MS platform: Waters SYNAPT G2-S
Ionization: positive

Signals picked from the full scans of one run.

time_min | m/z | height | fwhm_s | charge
12.05 | 793.673 | 2.7e2 | 2 | -
12.05 | 91.055 | 3.6e2 | 3 | -
12.05 | 385.183 | 3.3e2 | 3 | -
12.05 | 929.712 | 3.3e2 | 9 | -
12.05 | 595.260 | 2.6e2 | 2 | -
12.05 | 351.099 | 2.4e2 | 2 | -
12.05 | 445.287 | 2.3e2 | 2 | -
12.06 | 569.301 | 5.1e2 | 5 | -
12.06 | 425.374 | 3.7e2 | 3 | -
12.06 | 271.154 | 2.4e2 | 3 | -
12.06 | 929.749 | 2.3e2 | 2 | -
12.06 | 385.067 | 4.9e2 | 1 | -
12.06 | 496.417 | 3.2e2 | 2 | -
12.07 | 350.253 | 3.7e2 | 8 | -
12.07 | 479.281 | 3.6e2 | 3 | -
12.07 | 936.578 | 3.5e2 | 2 | -
12.07 | 335.279 | 3.4e2 | 6 | -
12.07 | 513.417 | 3.1e2 | 6 | -
12.07 | 791.569 | 3.1e2 | 5 | -
12.07 | 518.697 | 5.6e2 | 3 | -
12.07 | 1006.353 | 3.0e2 | 13 | -
12.07 | 519.178 | 2.5e2 | 2 | -
12.07 | 413.288 | 2.4e2 | 1 | -
12.07 | 285.290 | 2.4e2 | 6 | -
12.07 | 321.241 | 2.3e2 | 6 | -
12.08 | 473.340 | 5.5e2 | 2 | -
12.08 | 451.366 | 4.7e2 | 5 | -
12.08 | 361.235 | 4.3e2 | 4 | -
12.08 | 371.327 | 2.8e2 | 1 | -
12.08 | 473.324 | 2.8e2 | 7 | -
12.08 | 663.334 | 2.4e2 | 2 | -
12.08 | 605.601 | 2.3e2 | 4 | -
12.08 | 688.524 | 2.3e2 | 5 | -
12.08 | 405.261 | 3.1e2 | 5 | -
12.08 | 409.284 | 2.8e2 | 4 | -
12.08 | 473.319 | 2.3e2 | 2 | -
12.09 | 325.215 | 3.3e2 | 3 | -
12.09 | 425.320 | 3.7e2 | 7 | -
12.09 | 568.330 | 2.6e2 | 8 | -
12.09 | 383.281 | 5.1e2 | 4 | -
12.09 | 631.564 | 3.5e2 | 3 | -
12.09 | 420.191 | 3.5e2 | 1 | -
12.09 | 447.356 | 3.4e2 | 3 | -
12.09 | 281.247 | 3.1e2 | 7 | -
12.09 | 343.300 | 2.8e2 | 3 | -
12.09 | 760.452 | 2.6e2 | 2 | -
12.09 | 495.388 | 2.3e2 | 3 | -
12.10 | 1036.383 | 3.8e2 | 3 | -
12.10 | 351.099 | 2.8e2 | 6 | -
12.10 | 399.361 | 3.1e2 | 3 | -
12.10 | 413.292 | 3.0e2 | 3 | -
12.10 | 716.444 | 2.5e2 | 8 | -
12.11 | 531.261 | 3.3e2 | 2 | -
12.11 | 427.305 | 4.9e2 | 5 | -
12.11 | 519.194 | 2.9e2 | 4 | -
12.11 | 386.295 | 2.5e2 | 6 | -
12.12 | 393.312 | 3.1e2 | 5 | -
12.12 | 401.265 | 3.0e2 | 2 | -
12.12 | 354.286 | 2.5e2 | 3 | -
12.12 | 630.617 | 5.0e2 | 3 | -
12.12 | 1131.787 | 3.3e2 | 7 | -
12.12 | 350.254 | 2.6e2 | 5 | -
12.12 | 515.347 | 2.2e2 | 2 | -
12.12 | 1021.366 | 4.2e2 | 5 | -
12.12 | 424.366 | 3.0e2 | 2 | -
12.12 | 177.112 | 2.5e2 | 3 | -
12.12 | 230.091 | 2.4e2 | 2 | -
12.12 | 954.729 | 2.3e2 | 4 | -
12.13 | 459.176 | 5.0e2 | 3 | -
12.13 | 161.061 | 4.3e2 | 2 | -
12.13 | 151.040 | 4.3e2 | 3 | -
12.13 | 399.355 | 3.3e2 | 3 | -
12.13 | 322.308 | 2.9e2 | 2 | -
12.13 | 663.339 | 2.7e2 | 2 | -
12.13 | 372.347 | 2.6e2 | 5 | -
12.13 | 272.257 | 5.3e2 | 2 | -
12.13 | 364.312 | 4.5e2 | 2 | -
12.13 | 425.369 | 3.5e2 | 3 | -
12.13 | 555.278 | 3.3e2 | 9 | -
12.13 | 623.296 | 3.1e2 | 1 | -
12.13 | 285.335 | 2.9e2 | 11 | -
12.13 | 183.193 | 2.3e2 | 1 | -
12.14 | 760.467 | 5.4e2 | 1 | -
12.14 | 354.286 | 3.2e2 | 2 | -
12.14 | 379.305 | 3.0e2 | 5 | -
12.14 | 400.308 | 2.4e2 | 2 | -
12.14 | 258.279 | 5.4e2 | 5 | -
12.14 | 473.321 | 3.2e2 | 4 | -
12.14 | 603.535 | 2.6e2 | 8 | -
12.14 | 911.726 | 2.5e2 | 1 | 1
12.14 | 569.311 | 2.3e2 | 3 | -
12.14 | 619.309 | 5.6e2 | 2 | -
12.14 | 304.303 | 4.3e2 | 2 | -
12.14 | 140.003 | 2.8e2 | 7 | -
12.14 | 540.448 | 2.4e2 | 4 | -
12.15 | 372.348 | 3.8e2 | 2 | -
12.15 | 383.330 | 5.4e2 | 2 | -
12.15 | 170.129 | 4.5e2 | 4 | -
12.15 | 381.251 | 4.0e2 | 8 | -
12.15 | 171.151 | 2.9e2 | 2 | -
12.15 | 583.328 | 2.9e2 | 1 | -
12.16 | 329.317 | 4.2e2 | 3 | -
12.16 | 355.285 | 2.3e2 | 3 | -
12.16 | 267.267 | 2.3e2 | 1 | -
12.16 | 383.283 | 3.0e2 | 2 | -
12.16 | 980.603 | 2.3e2 | 1 | -
12.16 | 577.518 | 3.9e2 | 3 | -
12.16 | 622.335 | 3.3e2 | 4 | -
12.16 | 488.359 | 3.1e2 | 11 | -
12.16 | 385.066 | 3.0e2 | 2 | -
12.16 | 366.282 | 2.7e2 | 3 | -
12.16 | 595.318 | 2.7e2 | 5 | -
12.17 | 283.262 | 5.3e2 | 5 | -
12.17 | 430.324 | 3.9e2 | 2 | -
12.17 | 1132.790 | 2.9e2 | 4 | -
12.17 | 767.662 | 3.6e2 | 1 | -
12.17 | 1056.360 | 3.3e2 | 10 | -
12.17 | 1024.621 | 2.6e2 | 4 | -
12.18 | 194.119 | 4.1e2 | 1 | -
12.18 | 133.087 | 2.4e2 | 4 | -
12.18 | 611.350 | 3.9e2 | 3 | -
12.18 | 343.295 | 3.6e2 | 1 | -
12.18 | 364.313 | 3.5e2 | 3 | -
12.18 | 469.391 | 3.5e2 | 1 | -
12.18 | 495.389 | 2.6e2 | 2 | -
12.18 | 929.742 | 3.7e2 | 2 | -
12.18 | 573.273 | 3.0e2 | 3 | -
12.18 | 1036.373 | 2.9e2 | 3 | -
12.18 | 475.299 | 2.6e2 | 7 | -
12.18 | 473.327 | 2.6e2 | 4 | -
12.18 | 927.724 | 2.6e2 | 3 | 1
12.19 | 605.607 | 4.3e2 | 8 | -
12.19 | 517.366 | 3.7e2 | 3 | -
12.19 | 980.591 | 3.2e2 | 8 | -
12.19 | 139.123 | 2.3e2 | 4 | -
12.19 | 517.376 | 3.6e2 | 4 | -
12.19 | 437.314 | 3.0e2 | 3 | -
12.19 | 601.471 | 2.9e2 | 6 | -
12.19 | 391.342 | 2.9e2 | 11 | -
12.19 | 761.465 | 2.6e2 | 1 | -
12.19 | 611.354 | 3.4e2 | 11 | -
12.19 | 399.326 | 2.6e2 | 10 | -
12.20 | 1131.785 | 5.2e2 | 1 | -
12.20 | 385.066 | 4.6e2 | 2 | -
12.20 | 768.126 | 4.3e2 | 3 | -
12.20 | 716.438 | 4.1e2 | 2 | -
12.20 | 554.781 | 4.0e2 | 5 | -
12.20 | 767.650 | 3.3e2 | 2 | -
12.20 | 909.712 | 2.8e2 | 2 | -
12.20 | 459.307 | 2.5e2 | 3 | -
12.20 | 688.521 | 2.8e2 | 5 | -
12.20 | 496.420 | 2.7e2 | 9 | -
12.20 | 124.087 | 3.9e2 | 8 | -
12.20 | 557.446 | 2.7e2 | 2 | -
12.20 | 445.293 | 2.6e2 | 10 | -
12.20 | 405.263 | 2.5e2 | 2 | -
12.20 | 441.296 | 2.3e2 | 5 | -
12.20 | 1157.803 | 2.3e2 | 6 | -
12.21 | 341.093 | 4.7e2 | 7 | -
12.21 | 600.472 | 4.4e2 | 3 | -
12.21 | 473.399 | 4.2e2 | 4 | -
12.21 | 457.294 | 3.3e2 | 3 | -
12.21 | 283.267 | 2.9e2 | 3 | -
12.21 | 603.315 | 2.4e2 | 1 | -
12.21 | 467.372 | 2.4e2 | 9 | -
12.21 | 518.701 | 4.1e2 | 4 | -
12.21 | 453.283 | 4.0e2 | 6 | -
12.21 | 978.319 | 2.9e2 | 4 | -
12.21 | 321.241 | 2.8e2 | 3 | -
12.21 | 632.573 | 2.8e2 | 1 | -
12.21 | 369.352 | 2.7e2 | 3 | -
12.21 | 366.141 | 2.5e2 | 2 | -
12.22 | 929.727 | 5.2e2 | 2 | -
12.22 | 399.359 | 4.1e2 | 3 | -
12.22 | 351.101 | 2.4e2 | 3 | -
12.22 | 417.337 | 4.5e2 | 10 | -
12.22 | 552.297 | 3.9e2 | 2 | -
12.22 | 377.327 | 3.7e2 | 5 | -
12.22 | 591.255 | 3.1e2 | 3 | -
12.22 | 354.286 | 3.0e2 | 5 | -
12.22 | 911.727 | 4.0e2 | 10 | -
12.23 | 451.363 | 4.7e2 | 5 | -
12.23 | 279.232 | 4.6e2 | 5 | -
12.23 | 383.184 | 2.9e2 | 2 | -
12.23 | 424.366 | 5.3e2 | 3 | -
12.23 | 804.484 | 5.1e2 | 5 | -
12.23 | 285.334 | 3.4e2 | 5 | -
12.23 | 607.557 | 3.4e2 | 10 | -
12.23 | 469.395 | 3.1e2 | 6 | -
12.23 | 205.087 | 3.1e2 | 4 | -
12.23 | 812.539 | 2.4e2 | 7 | -
12.23 | 421.223 | 2.3e2 | 5 | -
12.23 | 591.264 | 2.3e2 | 7 | -
12.24 | 381.251 | 3.6e2 | 8 | -
12.24 | 140.002 | 3.0e2 | 6 | -
12.24 | 767.648 | 2.9e2 | 5 | -
12.24 | 393.314 | 3.1e2 | 3 | -
12.24 | 437.310 | 2.7e2 | 3 | -
12.24 | 183.194 | 2.6e2 | 7 | -
12.24 | 335.280 | 2.4e2 | 4 | -
